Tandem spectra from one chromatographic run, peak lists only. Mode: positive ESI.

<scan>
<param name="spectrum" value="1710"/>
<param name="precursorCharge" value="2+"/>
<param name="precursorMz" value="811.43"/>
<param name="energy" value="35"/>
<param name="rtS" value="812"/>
<masses>308.23 665.85 666.66 679.81 680.57 722.65 723.67 727.63 728.46 736.67 737.56 787.85 788.51 789.36 792.76 793.75 1065.58 1066.53 1164.55 1165.66 1221.61 1222.69</masses>
<heights>0.03 0.09 0.10 0.30 0.33 0.15 0.06 0.07 0.03 1.00 0.18 0.07 0.07 0.04 0.04 0.08 0.08 0.03 0.18 0.12 0.09 0.05</heights>
</scan>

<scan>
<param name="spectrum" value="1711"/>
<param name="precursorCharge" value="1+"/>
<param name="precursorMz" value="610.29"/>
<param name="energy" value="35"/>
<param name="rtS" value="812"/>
<masses>174.15 195.10 236.12 364.61 365.26 366.35 368.28 369.44 381.37 395.44 396.63 397.28 398.35 434.22 436.24 437.06 448.28 449.20 450.25 577.34 578.33 592.31</masses>
<heights>0.03 0.14 0.09 0.03 0.10 0.07 0.09 0.03 0.03 0.06 0.13 1.00 0.21 0.03 0.18 0.04 0.97 0.23 0.05 0.26 0.08 0.04</heights>
</scan>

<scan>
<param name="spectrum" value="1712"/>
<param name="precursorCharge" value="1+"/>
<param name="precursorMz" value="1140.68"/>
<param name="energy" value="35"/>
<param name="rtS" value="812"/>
<masses>879.51 880.68 881.39 915.01 964.84 1010.60 1011.64 1053.82 1054.56 1081.61 1082.63 1083.61 1084.76 1111.64 1112.69 1113.96 1121.65 1122.60 1123.56 1124.64</masses>
<heights>0.01 0.02 0.02 0.02 0.01 0.05 0.02 0.06 0.02 1.00 0.48 0.27 0.05 0.01 0.02 0.01 0.37 0.21 0.05 0.03</heights>
</scan>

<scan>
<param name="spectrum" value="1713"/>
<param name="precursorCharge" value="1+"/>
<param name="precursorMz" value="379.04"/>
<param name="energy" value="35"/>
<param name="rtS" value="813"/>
<masses>310.00 311.02 312.01</masses>
<heights>1.00 0.15 0.29</heights>
</scan>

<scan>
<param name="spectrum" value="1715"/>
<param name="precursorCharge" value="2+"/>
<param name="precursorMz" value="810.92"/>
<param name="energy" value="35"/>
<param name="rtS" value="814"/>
<masses>308.28 665.79 666.55 680.06 681.03 722.37 722.98 723.65 727.69 736.60 737.45 738.11 788.14 793.17 994.51 1065.54 1066.66 1164.53 1165.57 1166.55 1221.63 1222.64</masses>
<heights>0.04 0.10 0.15 0.55 0.17 0.06 0.09 0.05 0.04 1.00 0.20 0.03 0.15 0.08 0.04 0.11 0.04 0.21 0.14 0.04 0.11 0.06</heights>
</scan>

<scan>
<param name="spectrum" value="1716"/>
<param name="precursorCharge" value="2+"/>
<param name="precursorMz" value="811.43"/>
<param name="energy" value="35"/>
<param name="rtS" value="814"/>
<masses>666.12 667.05 680.11 681.20 722.62 723.73 727.75 736.39 737.19 738.86 788.14 789.02 793.12 794.15 994.48 1065.57 1066.52 1164.59 1165.58 1166.59 1221.64 1222.72</masses>
<heights>0.23 0.07 0.95 0.23 0.22 0.06 0.09 0.85 1.00 0.04 0.25 0.04 0.11 0.06 0.05 0.09 0.09 0.24 0.16 0.05 0.10 0.08</heights>
</scan>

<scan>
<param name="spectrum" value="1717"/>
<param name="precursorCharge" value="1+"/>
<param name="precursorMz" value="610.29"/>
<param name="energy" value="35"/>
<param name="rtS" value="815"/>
<masses>174.21 195.20 236.16 348.37 365.23 366.34 368.19 396.28 397.27 398.27 399.31 413.34 434.31 436.34 437.32 448.26 449.29 450.26 577.33 578.32 591.20 592.31</masses>
<heights>0.03 0.17 0.09 0.03 0.15 0.04 0.10 0.07 1.00 0.26 0.03 0.03 0.02 0.14 0.03 0.97 0.23 0.04 0.20 0.09 0.03 0.03</heights>
</scan>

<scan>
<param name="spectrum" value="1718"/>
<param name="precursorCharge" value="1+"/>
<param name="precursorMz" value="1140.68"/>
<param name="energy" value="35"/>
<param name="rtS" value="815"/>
<masses>863.52 879.76 897.26 1010.52 1053.79 1054.75 1081.64 1082.66 1083.59 1084.69 1096.97 1111.75 1112.75 1121.60 1122.76 1123.77</masses>
<heights>0.01 0.02 0.01 0.02 0.03 0.02 1.00 0.49 0.24 0.09 0.01 0.06 0.02 0.35 0.22 0.07</heights>
</scan>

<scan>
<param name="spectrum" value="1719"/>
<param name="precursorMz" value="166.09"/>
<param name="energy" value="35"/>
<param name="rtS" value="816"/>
<masses>120.09 121.14 149.04</masses>
<heights>1.00 0.09 0.06</heights>
</scan>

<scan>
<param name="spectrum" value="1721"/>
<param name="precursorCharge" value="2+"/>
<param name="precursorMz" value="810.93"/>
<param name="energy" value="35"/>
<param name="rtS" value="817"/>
<masses>308.24 666.02 667.07 680.10 681.04 722.32 722.99 727.57 728.46 736.58 737.49 788.19 793.15 794.04 995.30 1065.47 1066.51 1164.65 1165.57 1166.58 1221.56 1222.60</masses>
<heights>0.04 0.16 0.04 0.65 0.15 0.08 0.14 0.05 0.03 1.00 0.23 0.15 0.06 0.04 0.04 0.08 0.05 0.18 0.09 0.05 0.13 0.06</heights>
</scan>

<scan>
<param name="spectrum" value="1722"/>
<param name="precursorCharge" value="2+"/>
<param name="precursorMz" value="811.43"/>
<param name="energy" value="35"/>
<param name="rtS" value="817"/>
<masses>308.28 666.06 667.07 680.10 681.15 722.57 723.45 727.82 728.55 736.38 737.12 788.14 793.37 794.15 994.46 1065.57 1066.66 1164.58 1165.57 1166.63 1221.69 1222.65</masses>
<heights>0.04 0.25 0.06 0.91 0.25 0.26 0.07 0.10 0.05 0.91 1.00 0.27 0.16 0.09 0.05 0.13 0.07 0.30 0.17 0.08 0.11 0.08</heights>
</scan>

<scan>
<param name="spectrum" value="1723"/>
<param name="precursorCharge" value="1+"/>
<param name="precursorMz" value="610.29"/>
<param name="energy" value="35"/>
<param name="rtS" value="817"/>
<masses>174.13 195.11 196.06 236.27 365.19 366.19 368.34 395.32 396.41 397.24 398.29 399.28 434.28 436.12 437.14 448.25 449.32 450.28 577.28 578.38 579.42 592.34</masses>
<heights>0.05 0.17 0.03 0.09 0.13 0.06 0.14 0.03 0.09 0.97 0.27 0.03 0.03 0.14 0.04 1.00 0.26 0.03 0.23 0.09 0.03 0.04</heights>
</scan>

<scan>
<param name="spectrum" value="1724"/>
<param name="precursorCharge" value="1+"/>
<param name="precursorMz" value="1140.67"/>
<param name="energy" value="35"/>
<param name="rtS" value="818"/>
<masses>766.16 872.61 897.26 914.62 1000.74 1010.48 1011.57 1053.73 1054.67 1077.89 1081.63 1082.69 1083.57 1084.70 1110.02 1111.69 1112.74 1121.64 1122.69 1123.68 1124.51</masses>
<heights>0.02 0.01 0.01 0.01 0.01 0.04 0.04 0.03 0.03 0.02 1.00 0.56 0.19 0.07 0.01 0.02 0.02 0.43 0.17 0.06 0.01</heights>
</scan>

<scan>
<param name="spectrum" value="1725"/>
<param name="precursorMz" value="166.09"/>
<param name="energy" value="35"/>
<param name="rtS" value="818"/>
<masses>120.06 121.05 148.99</masses>
<heights>1.00 0.09 0.06</heights>
</scan>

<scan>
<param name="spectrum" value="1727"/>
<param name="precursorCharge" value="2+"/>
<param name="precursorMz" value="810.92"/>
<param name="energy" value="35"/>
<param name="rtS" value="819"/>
<masses>308.26 666.12 667.14 679.86 680.56 681.52 722.57 723.44 727.68 736.60 737.55 788.15 793.44 794.31 994.53 1065.44 1066.51 1164.58 1165.56 1166.67 1221.67 1222.62</masses>
<heights>0.03 0.19 0.03 0.39 0.33 0.03 0.14 0.06 0.06 1.00 0.19 0.14 0.04 0.03 0.06 0.08 0.05 0.20 0.11 0.06 0.09 0.06</heights>
</scan>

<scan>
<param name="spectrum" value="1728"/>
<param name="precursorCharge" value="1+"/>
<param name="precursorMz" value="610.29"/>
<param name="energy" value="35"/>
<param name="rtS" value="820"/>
<masses>174.23 195.13 196.17 224.21 236.17 365.29 366.25 368.29 369.34 395.47 397.21 398.31 399.33 434.26 436.28 437.32 448.31 449.32 450.35 577.33 578.35 592.24</masses>
<heights>0.03 0.16 0.02 0.03 0.06 0.13 0.06 0.09 0.02 0.03 1.00 0.24 0.04 0.03 0.14 0.03 0.93 0.22 0.04 0.21 0.08 0.03</heights>
</scan>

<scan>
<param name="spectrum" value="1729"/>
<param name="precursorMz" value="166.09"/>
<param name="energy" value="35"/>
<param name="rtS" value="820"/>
<masses>120.07 121.12 148.94</masses>
<heights>1.00 0.08 0.06</heights>
</scan>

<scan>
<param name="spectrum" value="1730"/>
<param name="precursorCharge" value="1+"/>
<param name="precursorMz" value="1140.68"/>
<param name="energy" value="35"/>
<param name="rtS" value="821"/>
<masses>783.54 879.44 899.47 915.57 953.63 965.60 1010.55 1011.57 1053.74 1054.69 1081.60 1082.63 1083.73 1084.58 1094.92 1111.57 1112.69 1121.68 1122.70 1123.73 1124.70</masses>
<heights>0.01 0.01 0.01 0.01 0.02 0.01 0.06 0.03 0.03 0.01 1.00 0.67 0.18 0.06 0.02 0.01 0.02 0.27 0.18 0.08 0.01</heights>
</scan>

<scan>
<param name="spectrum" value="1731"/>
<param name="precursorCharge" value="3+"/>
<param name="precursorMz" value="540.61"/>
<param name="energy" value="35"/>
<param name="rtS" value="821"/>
<masses>404.85 466.95 475.84 477.27 482.26 489.35 491.46 497.74 498.36 509.42 510.10 522.98 524.96 526.03 582.89 680.00 728.13 736.66 737.49 809.55</masses>
<heights>0.01 0.02 0.01 0.01 0.03 0.01 0.20 0.03 0.03 0.05 0.07 0.01 0.02 0.03 0.01 0.09 0.01 1.00 0.18 0.01</heights>
</scan>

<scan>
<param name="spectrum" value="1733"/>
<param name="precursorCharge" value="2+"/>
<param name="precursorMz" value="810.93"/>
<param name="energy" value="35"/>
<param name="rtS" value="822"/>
<masses>308.24 666.10 667.19 680.05 681.06 722.60 723.56 727.68 728.67 736.62 737.60 788.15 789.01 793.25 994.45 1065.50 1066.51 1164.52 1165.66 1166.77 1221.61 1222.59</masses>
<heights>0.03 0.16 0.03 0.57 0.12 0.20 0.03 0.07 0.03 1.00 0.21 0.19 0.05 0.07 0.03 0.07 0.04 0.18 0.09 0.03 0.08 0.06</heights>
</scan>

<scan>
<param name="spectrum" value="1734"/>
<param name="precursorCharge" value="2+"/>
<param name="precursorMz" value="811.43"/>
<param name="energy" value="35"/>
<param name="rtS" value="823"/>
<masses>308.31 666.07 667.07 680.08 681.07 722.44 723.21 727.74 736.63 737.61 788.20 789.25 793.04 794.05 994.41 1065.59 1066.61 1164.66 1165.59 1166.70 1221.54 1222.54</masses>
<heights>0.04 0.14 0.03 0.60 0.11 0.13 0.08 0.05 1.00 0.19 0.17 0.04 0.06 0.04 0.04 0.10 0.06 0.19 0.13 0.05 0.06 0.08</heights>
</scan>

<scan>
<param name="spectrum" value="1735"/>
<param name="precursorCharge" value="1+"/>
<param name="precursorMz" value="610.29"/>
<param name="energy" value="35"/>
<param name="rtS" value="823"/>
<masses>174.25 195.09 224.31 236.18 365.42 366.36 368.34 369.25 395.35 397.28 398.32 399.37 404.29 434.28 436.34 448.26 449.24 450.35 577.31 578.34 579.39 592.43</masses>
<heights>0.03 0.16 0.03 0.08 0.09 0.04 0.11 0.02 0.03 0.86 0.21 0.04 0.03 0.03 0.12 1.00 0.23 0.04 0.25 0.07 0.02 0.04</heights>
</scan>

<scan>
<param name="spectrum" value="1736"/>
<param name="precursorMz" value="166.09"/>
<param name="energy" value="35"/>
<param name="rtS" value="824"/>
<masses>120.02 121.05 149.12</masses>
<heights>1.00 0.08 0.05</heights>
</scan>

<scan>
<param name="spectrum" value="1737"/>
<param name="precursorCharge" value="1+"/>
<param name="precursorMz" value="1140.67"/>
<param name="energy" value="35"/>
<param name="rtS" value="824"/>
<masses>914.39 968.01 979.64 1010.87 1011.68 1053.55 1054.61 1055.58 1081.63 1082.62 1083.65 1084.70 1121.61 1122.68 1123.70 1124.77</masses>
<heights>0.02 0.01 0.01 0.03 0.03 0.03 0.02 0.01 1.00 0.57 0.24 0.06 0.33 0.25 0.08 0.02</heights>
</scan>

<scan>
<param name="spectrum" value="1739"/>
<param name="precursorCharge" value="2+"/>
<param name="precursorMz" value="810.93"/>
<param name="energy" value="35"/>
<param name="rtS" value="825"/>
<masses>308.14 666.11 667.17 680.09 681.05 722.64 723.70 727.81 736.37 737.12 738.08 788.15 789.15 793.55 994.55 1065.49 1066.64 1164.55 1165.58 1166.67 1221.57 1222.62</masses>
<heights>0.03 0.36 0.03 1.00 0.16 0.20 0.08 0.09 0.80 0.83 0.07 0.23 0.09 0.10 0.08 0.15 0.07 0.26 0.17 0.08 0.11 0.09</heights>
</scan>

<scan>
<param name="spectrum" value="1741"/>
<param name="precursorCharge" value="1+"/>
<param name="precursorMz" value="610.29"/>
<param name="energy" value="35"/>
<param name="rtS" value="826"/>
<masses>174.25 195.18 224.23 236.16 365.19 366.29 367.65 368.32 369.37 395.28 397.21 398.28 399.43 436.21 437.24 448.25 449.21 450.28 577.26 578.41 591.34 592.41</masses>
<heights>0.02 0.12 0.03 0.08 0.13 0.04 0.03 0.08 0.02 0.04 1.00 0.24 0.02 0.13 0.03 0.84 0.20 0.04 0.21 0.07 0.03 0.03</heights>
</scan>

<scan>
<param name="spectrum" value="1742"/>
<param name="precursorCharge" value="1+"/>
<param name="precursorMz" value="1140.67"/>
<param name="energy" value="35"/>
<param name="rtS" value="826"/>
<masses>800.66 879.70 880.51 1010.56 1011.66 1012.46 1054.18 1056.36 1081.65 1082.69 1083.63 1084.72 1111.65 1112.67 1121.63 1122.61 1123.60 1124.74</masses>
<heights>0.01 0.01 0.01 0.04 0.05 0.02 0.01 0.01 1.00 0.54 0.16 0.09 0.04 0.01 0.38 0.27 0.05 0.03</heights>
</scan>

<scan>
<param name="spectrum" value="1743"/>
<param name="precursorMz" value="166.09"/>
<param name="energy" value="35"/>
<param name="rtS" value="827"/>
<masses>120.08 121.17 149.03</masses>
<heights>1.00 0.09 0.05</heights>
</scan>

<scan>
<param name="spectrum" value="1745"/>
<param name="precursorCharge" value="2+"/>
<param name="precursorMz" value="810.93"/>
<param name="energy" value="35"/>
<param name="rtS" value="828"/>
<masses>308.28 666.08 667.12 671.31 679.79 680.44 681.08 722.59 723.52 727.78 736.61 737.59 788.13 789.01 793.21 994.46 1065.54 1066.53 1164.58 1165.55 1221.62 1222.59</masses>
<heights>0.04 0.18 0.04 0.04 0.31 0.16 0.14 0.16 0.04 0.06 1.00 0.25 0.12 0.05 0.07 0.04 0.08 0.03 0.15 0.13 0.09 0.08</heights>
</scan>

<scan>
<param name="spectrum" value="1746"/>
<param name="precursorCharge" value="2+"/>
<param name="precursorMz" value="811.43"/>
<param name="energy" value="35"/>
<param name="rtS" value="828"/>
<masses>308.37 439.27 666.13 680.09 681.00 722.43 723.29 727.72 736.66 737.58 788.17 789.10 793.53 794.25 994.45 1065.44 1066.54 1164.57 1165.57 1221.63 1222.61 1223.65</masses>
<heights>0.03 0.03 0.16 0.60 0.14 0.12 0.09 0.08 1.00 0.22 0.13 0.04 0.05 0.05 0.05 0.08 0.04 0.19 0.11 0.08 0.05 0.03</heights>
</scan>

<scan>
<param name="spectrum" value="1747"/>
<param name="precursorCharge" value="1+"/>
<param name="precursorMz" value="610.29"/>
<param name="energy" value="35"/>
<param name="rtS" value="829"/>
<masses>174.15 192.22 195.08 236.27 348.33 365.23 366.29 368.16 369.28 395.30 397.27 398.34 399.32 413.34 436.15 437.30 448.22 449.30 450.35 577.28 578.42 592.50</masses>
<heights>0.04 0.02 0.13 0.06 0.02 0.10 0.05 0.11 0.03 0.03 1.00 0.23 0.04 0.02 0.14 0.04 0.82 0.20 0.04 0.22 0.08 0.04</heights>
</scan>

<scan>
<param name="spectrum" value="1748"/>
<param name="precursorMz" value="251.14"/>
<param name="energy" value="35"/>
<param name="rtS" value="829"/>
<masses>72.08 89.10 90.17 98.22 114.05 115.02 116.09 138.09 163.19 164.14 173.07 174.12 175.15 192.21 207.25 209.10 233.33 234.19 235.18 241.63 242.29</masses>
<heights>0.03 0.23 0.01 0.01 0.05 0.07 0.01 0.01 0.11 0.01 0.03 0.05 0.01 0.08 0.05 0.01 0.05 1.00 0.15 0.02 0.02</heights>
</scan>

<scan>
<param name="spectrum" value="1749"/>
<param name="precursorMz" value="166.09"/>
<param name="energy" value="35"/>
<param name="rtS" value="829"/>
<masses>120.06 121.08 149.13</masses>
<heights>1.00 0.09 0.04</heights>
</scan>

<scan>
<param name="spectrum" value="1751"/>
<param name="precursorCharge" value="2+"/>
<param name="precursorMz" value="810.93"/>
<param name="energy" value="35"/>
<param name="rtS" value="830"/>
<masses>308.19 665.79 666.59 671.30 680.09 681.05 722.65 727.72 736.65 737.58 787.87 788.67 792.86 793.57 994.56 1065.52 1066.52 1164.54 1165.68 1166.65 1221.59 1222.54</masses>
<heights>0.04 0.08 0.12 0.04 0.55 0.09 0.16 0.05 1.00 0.19 0.08 0.12 0.04 0.05 0.05 0.07 0.04 0.17 0.12 0.04 0.08 0.04</heights>
</scan>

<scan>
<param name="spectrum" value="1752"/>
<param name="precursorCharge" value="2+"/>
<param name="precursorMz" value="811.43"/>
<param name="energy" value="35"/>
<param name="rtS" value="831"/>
<masses>308.32 538.47 666.08 680.05 681.09 722.38 723.07 727.67 728.61 736.65 737.65 788.00 788.78 793.11 994.53 1065.65 1066.62 1164.57 1165.57 1166.74 1221.58 1222.63</masses>
<heights>0.04 0.03 0.10 0.46 0.10 0.07 0.10 0.08 0.03 1.00 0.12 0.11 0.05 0.06 0.03 0.09 0.03 0.16 0.12 0.05 0.07 0.03</heights>
</scan>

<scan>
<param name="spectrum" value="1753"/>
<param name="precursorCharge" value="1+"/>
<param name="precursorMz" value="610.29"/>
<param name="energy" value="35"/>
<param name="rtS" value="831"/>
<masses>174.20 195.10 236.24 365.36 366.29 368.24 369.24 395.34 396.35 397.33 398.30 399.41 436.29 437.30 448.28 449.32 450.37 577.33 578.32 579.50 591.34 592.34</masses>
<heights>0.03 0.17 0.12 0.13 0.05 0.08 0.03 0.04 0.04 1.00 0.23 0.03 0.10 0.03 0.94 0.25 0.04 0.25 0.11 0.03 0.03 0.04</heights>
</scan>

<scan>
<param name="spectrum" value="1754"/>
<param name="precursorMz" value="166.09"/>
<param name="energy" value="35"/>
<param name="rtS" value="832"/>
<masses>120.08 121.05 149.00</masses>
<heights>1.00 0.09 0.05</heights>
</scan>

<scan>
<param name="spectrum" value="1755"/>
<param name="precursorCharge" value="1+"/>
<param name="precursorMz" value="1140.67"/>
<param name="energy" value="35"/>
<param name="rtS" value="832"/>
<masses>783.69 834.67 880.68 897.25 914.65 915.67 967.39 1010.82 1011.65 1054.04 1055.63 1081.62 1082.64 1083.68 1084.76 1095.58 1112.83 1121.72 1122.71 1123.75 1124.85</masses>
<heights>0.02 0.01 0.01 0.02 0.01 0.01 0.01 0.06 0.03 0.03 0.01 1.00 0.52 0.16 0.07 0.01 0.02 0.36 0.21 0.07 0.02</heights>
</scan>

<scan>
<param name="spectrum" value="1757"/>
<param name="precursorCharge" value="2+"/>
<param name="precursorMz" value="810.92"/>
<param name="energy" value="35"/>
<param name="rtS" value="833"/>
<masses>308.21 666.19 667.11 680.11 681.03 722.62 723.43 727.69 736.64 737.47 738.27 788.13 789.09 793.27 994.50 995.61 1065.51 1066.60 1164.62 1165.56 1221.54 1222.64</masses>
<heights>0.04 0.18 0.05 0.56 0.17 0.15 0.07 0.07 1.00 0.16 0.05 0.17 0.05 0.09 0.04 0.03 0.09 0.04 0.20 0.10 0.09 0.04</heights>
</scan>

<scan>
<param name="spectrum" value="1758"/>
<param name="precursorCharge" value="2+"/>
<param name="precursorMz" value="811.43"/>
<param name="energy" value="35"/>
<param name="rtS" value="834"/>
<masses>308.36 666.17 680.13 681.04 722.64 723.43 727.80 728.48 736.36 737.08 738.02 788.45 793.29 794.21 994.59 1065.57 1066.59 1164.60 1165.60 1166.70 1221.61 1222.63</masses>
<heights>0.07 0.20 0.81 0.13 0.19 0.05 0.08 0.06 0.91 1.00 0.07 0.26 0.08 0.07 0.05 0.09 0.06 0.32 0.17 0.06 0.12 0.07</heights>
</scan>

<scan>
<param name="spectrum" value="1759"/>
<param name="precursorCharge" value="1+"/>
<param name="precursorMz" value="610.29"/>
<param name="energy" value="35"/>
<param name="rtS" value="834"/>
<masses>174.20 195.09 224.27 236.26 348.22 365.27 366.38 368.27 369.36 395.28 397.16 398.29 399.44 436.14 437.37 448.29 449.27 450.40 577.35 578.33 591.52 593.38</masses>
<heights>0.02 0.18 0.03 0.08 0.03 0.11 0.07 0.09 0.03 0.04 1.00 0.26 0.03 0.14 0.02 0.91 0.22 0.03 0.23 0.07 0.02 0.02</heights>
</scan>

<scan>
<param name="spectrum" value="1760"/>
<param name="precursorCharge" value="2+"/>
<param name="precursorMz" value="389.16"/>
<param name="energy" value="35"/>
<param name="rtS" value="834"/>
<masses>162.10 264.14 264.81 273.32 315.91 316.74 323.81 324.81 325.77 351.86 352.79 357.79 380.66 470.36 471.32 648.26</masses>
<heights>0.01 0.02 0.02 0.11 0.14 0.02 0.02 1.00 0.07 0.15 0.01 0.03 0.03 0.04 0.01 0.02</heights>
</scan>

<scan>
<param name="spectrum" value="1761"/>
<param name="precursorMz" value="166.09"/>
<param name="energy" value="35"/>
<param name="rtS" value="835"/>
<masses>120.08 121.12 149.05</masses>
<heights>1.00 0.07 0.04</heights>
</scan>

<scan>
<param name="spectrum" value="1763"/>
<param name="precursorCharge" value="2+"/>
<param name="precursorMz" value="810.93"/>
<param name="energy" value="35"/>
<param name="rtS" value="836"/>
<masses>666.07 667.03 680.14 681.10 722.64 723.54 727.75 736.34 737.10 737.97 788.13 789.29 793.13 794.10 994.51 1065.48 1066.56 1164.57 1165.56 1166.53 1221.64 1222.61</masses>
<heights>0.30 0.05 1.00 0.17 0.21 0.09 0.08 0.98 0.89 0.11 0.28 0.06 0.14 0.09 0.07 0.15 0.07 0.30 0.21 0.08 0.16 0.09</heights>
</scan>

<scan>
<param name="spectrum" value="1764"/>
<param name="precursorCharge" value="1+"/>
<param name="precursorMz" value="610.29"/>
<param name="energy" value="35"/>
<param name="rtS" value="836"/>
<masses>174.18 195.04 236.33 365.30 366.33 368.22 395.34 396.68 397.29 398.35 434.31 436.18 437.23 448.30 449.37 450.23 560.24 577.37 578.38 591.79 592.55 593.33</masses>
<heights>0.03 0.18 0.09 0.12 0.05 0.16 0.05 0.08 0.96 0.26 0.06 0.13 0.03 1.00 0.21 0.03 0.03 0.25 0.11 0.04 0.03 0.02</heights>
</scan>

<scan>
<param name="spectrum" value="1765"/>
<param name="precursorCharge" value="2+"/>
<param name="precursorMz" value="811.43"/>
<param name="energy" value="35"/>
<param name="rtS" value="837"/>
<masses>666.08 666.88 680.12 681.12 722.69 723.61 727.76 728.53 736.61 737.59 787.88 788.61 793.27 794.05 994.65 1065.51 1066.54 1164.58 1165.61 1166.57 1221.56 1222.66</masses>
<heights>0.14 0.03 0.57 0.09 0.16 0.04 0.06 0.03 1.00 0.19 0.11 0.09 0.03 0.04 0.04 0.10 0.04 0.18 0.11 0.03 0.09 0.05</heights>
</scan>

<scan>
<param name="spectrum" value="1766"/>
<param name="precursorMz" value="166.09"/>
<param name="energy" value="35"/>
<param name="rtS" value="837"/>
<masses>120.03 121.11 149.03</masses>
<heights>1.00 0.08 0.04</heights>
</scan>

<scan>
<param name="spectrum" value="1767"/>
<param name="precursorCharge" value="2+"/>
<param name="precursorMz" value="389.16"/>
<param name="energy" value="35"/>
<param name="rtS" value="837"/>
<masses>162.08 264.44 273.19 273.79 315.87 316.82 323.73 324.87 325.80 342.78 350.79 351.87 352.75 357.68 380.91 470.34 471.33 648.37</masses>
<heights>0.02 0.06 0.05 0.03 0.29 0.03 0.04 1.00 0.10 0.01 0.01 0.24 0.03 0.02 0.05 0.05 0.02 0.02</heights>
</scan>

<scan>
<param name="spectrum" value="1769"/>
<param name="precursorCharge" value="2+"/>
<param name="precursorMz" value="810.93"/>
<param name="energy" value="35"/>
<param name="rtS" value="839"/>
<masses>665.85 666.55 680.05 681.09 722.72 723.54 727.53 728.20 736.57 737.56 787.85 788.51 793.70 994.74 1065.49 1066.40 1164.66 1165.65 1166.69 1221.65 1222.59 1223.76</masses>
<heights>0.08 0.10 0.55 0.09 0.18 0.03 0.04 0.03 1.00 0.19 0.06 0.14 0.07 0.04 0.08 0.04 0.17 0.09 0.04 0.08 0.05 0.02</heights>
</scan>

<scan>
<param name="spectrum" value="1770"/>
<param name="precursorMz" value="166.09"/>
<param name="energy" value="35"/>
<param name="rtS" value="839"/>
<masses>120.10 121.10 149.10</masses>
<heights>1.00 0.09 0.05</heights>
</scan>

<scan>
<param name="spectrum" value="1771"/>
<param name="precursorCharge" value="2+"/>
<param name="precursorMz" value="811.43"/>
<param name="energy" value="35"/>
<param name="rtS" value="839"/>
<masses>308.31 666.11 666.92 679.83 680.54 681.62 722.37 723.08 736.34 736.96 737.58 788.13 789.09 793.35 794.17 994.53 1065.47 1066.63 1164.56 1165.59 1221.59 1222.65</masses>
<heights>0.07 0.23 0.06 0.46 0.59 0.09 0.16 0.13 1.00 0.70 0.34 0.30 0.07 0.08 0.08 0.08 0.13 0.06 0.31 0.17 0.15 0.10</heights>
</scan>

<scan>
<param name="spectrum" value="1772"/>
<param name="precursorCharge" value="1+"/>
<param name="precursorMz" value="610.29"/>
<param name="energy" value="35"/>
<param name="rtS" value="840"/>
<masses>174.19 195.16 236.21 365.24 366.41 368.25 369.34 395.34 397.22 398.27 399.29 436.25 437.25 448.30 449.29 450.30 577.27 578.30 579.30 591.12 592.29 593.31</masses>
<heights>0.03 0.18 0.09 0.13 0.04 0.11 0.03 0.03 1.00 0.23 0.03 0.14 0.04 0.93 0.26 0.05 0.24 0.08 0.03 0.03 0.04 0.03</heights>
</scan>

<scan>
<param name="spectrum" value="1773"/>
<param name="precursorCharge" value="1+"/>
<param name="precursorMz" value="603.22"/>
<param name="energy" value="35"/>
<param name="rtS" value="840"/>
<masses>187.25 242.08 295.16 296.16 313.13 394.20 395.35 411.22 412.25 429.30 557.33 558.27 585.29 586.29</masses>
<heights>0.01 0.01 0.14 0.02 0.01 0.25 0.07 1.00 0.22 0.01 0.03 0.02 0.12 0.07</heights>
</scan>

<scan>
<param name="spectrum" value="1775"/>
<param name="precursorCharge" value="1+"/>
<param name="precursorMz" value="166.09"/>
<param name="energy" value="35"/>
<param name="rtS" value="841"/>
<masses>120.04 121.13 149.04</masses>
<heights>1.00 0.09 0.05</heights>
</scan>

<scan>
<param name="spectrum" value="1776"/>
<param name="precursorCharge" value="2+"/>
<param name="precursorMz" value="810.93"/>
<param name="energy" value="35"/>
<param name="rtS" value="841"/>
<masses>308.19 666.12 671.35 679.86 680.52 681.63 722.68 727.65 736.65 737.55 787.78 788.39 789.10 793.17 994.41 1065.51 1066.62 1164.63 1165.59 1166.60 1221.58 1222.61</masses>
<heights>0.03 0.18 0.03 0.33 0.24 0.04 0.14 0.06 1.00 0.17 0.08 0.06 0.04 0.07 0.05 0.08 0.05 0.19 0.09 0.04 0.10 0.05</heights>
</scan>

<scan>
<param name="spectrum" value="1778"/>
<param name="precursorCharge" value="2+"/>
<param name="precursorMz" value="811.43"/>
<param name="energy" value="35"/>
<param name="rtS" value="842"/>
<masses>308.28 665.84 666.46 680.05 681.00 722.65 723.55 727.75 736.66 737.63 788.11 789.08 793.24 994.44 995.71 1065.50 1066.60 1164.57 1165.58 1166.75 1221.57 1222.63</masses>
<heights>0.03 0.09 0.11 0.46 0.10 0.12 0.05 0.05 1.00 0.19 0.12 0.05 0.07 0.04 0.03 0.07 0.05 0.17 0.12 0.04 0.09 0.04</heights>
</scan>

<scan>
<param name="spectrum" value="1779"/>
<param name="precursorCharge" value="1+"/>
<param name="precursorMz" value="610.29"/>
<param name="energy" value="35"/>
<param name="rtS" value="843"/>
<masses>174.19 192.23 195.08 224.25 236.14 348.34 365.21 366.21 368.39 395.39 396.66 397.27 398.30 399.30 434.17 436.31 448.22 449.27 450.35 577.33 578.29 592.49</masses>
<heights>0.03 0.03 0.16 0.04 0.08 0.03 0.14 0.04 0.10 0.03 0.14 0.86 0.21 0.04 0.03 0.12 1.00 0.24 0.05 0.19 0.11 0.04</heights>
</scan>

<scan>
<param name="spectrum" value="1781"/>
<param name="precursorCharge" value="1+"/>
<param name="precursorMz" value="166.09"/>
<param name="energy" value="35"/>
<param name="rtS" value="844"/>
<masses>120.08 121.11 149.06</masses>
<heights>1.00 0.10 0.05</heights>
</scan>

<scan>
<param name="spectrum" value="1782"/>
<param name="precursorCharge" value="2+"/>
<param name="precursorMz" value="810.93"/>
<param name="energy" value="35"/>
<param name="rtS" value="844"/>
<masses>666.13 667.10 680.07 680.95 722.73 723.52 727.94 736.63 737.58 788.15 789.02 793.29 994.39 995.45 1065.55 1066.53 1164.58 1165.66 1166.63 1221.60 1222.66 1223.61</masses>
<heights>0.17 0.04 0.63 0.14 0.14 0.04 0.08 1.00 0.21 0.14 0.04 0.06 0.05 0.03 0.10 0.04 0.20 0.13 0.05 0.08 0.06 0.04</heights>
</scan>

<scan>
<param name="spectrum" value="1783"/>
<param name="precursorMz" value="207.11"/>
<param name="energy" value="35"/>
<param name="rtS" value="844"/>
<masses>63.11 89.09 119.12 133.04 134.20 145.19 146.15 147.09 151.14 152.16 166.01 174.68 178.35 179.06 188.25 189.26 190.21 199.19</masses>
<heights>0.01 0.28 0.03 0.46 0.02 0.31 0.01 0.02 1.00 0.03 0.02 0.01 0.03 0.02 0.05 0.07 0.06 0.01</heights>
</scan>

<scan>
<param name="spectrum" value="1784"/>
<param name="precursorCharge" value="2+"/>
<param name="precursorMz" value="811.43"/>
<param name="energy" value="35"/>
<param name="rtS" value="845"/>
<masses>308.20 456.31 666.06 667.01 679.87 680.57 681.62 722.44 723.13 727.54 736.62 737.62 788.16 789.29 793.63 994.42 1065.55 1164.61 1165.69 1166.71 1221.60 1222.55</masses>
<heights>0.03 0.03 0.16 0.03 0.33 0.36 0.05 0.07 0.10 0.04 1.00 0.19 0.18 0.04 0.06 0.04 0.09 0.17 0.11 0.03 0.09 0.05</heights>
</scan>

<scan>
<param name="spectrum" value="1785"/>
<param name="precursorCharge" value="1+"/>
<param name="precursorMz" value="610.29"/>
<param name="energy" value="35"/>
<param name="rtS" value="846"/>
<masses>195.10 224.13 236.18 365.20 366.22 368.21 395.19 396.55 397.30 398.27 399.39 413.41 434.33 436.33 448.29 449.26 450.33 577.37 578.36 579.25 592.32 593.42</masses>
<heights>0.15 0.03 0.08 0.11 0.05 0.08 0.03 0.10 0.85 0.24 0.03 0.02 0.02 0.14 1.00 0.25 0.04 0.20 0.10 0.03 0.04 0.04</heights>
</scan>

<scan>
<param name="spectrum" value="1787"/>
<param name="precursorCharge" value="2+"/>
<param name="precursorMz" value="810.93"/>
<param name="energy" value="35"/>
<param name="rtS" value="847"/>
<masses>308.24 665.84 666.65 679.78 680.53 681.52 722.64 723.55 727.79 736.63 737.53 788.20 789.23 793.17 793.93 994.53 1065.49 1066.46 1164.54 1165.62 1221.56 1222.58</masses>
<heights>0.03 0.13 0.11 0.37 0.43 0.05 0.17 0.03 0.07 1.00 0.22 0.22 0.03 0.05 0.04 0.04 0.10 0.06 0.16 0.13 0.09 0.06</heights>
</scan>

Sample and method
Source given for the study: Solanum melongena
Acquired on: LTQ-FT (Thermo Fisher Scientific)
Run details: organism: Solanum melongena; tissue: fruit; cultivar: Senryounigou
Project: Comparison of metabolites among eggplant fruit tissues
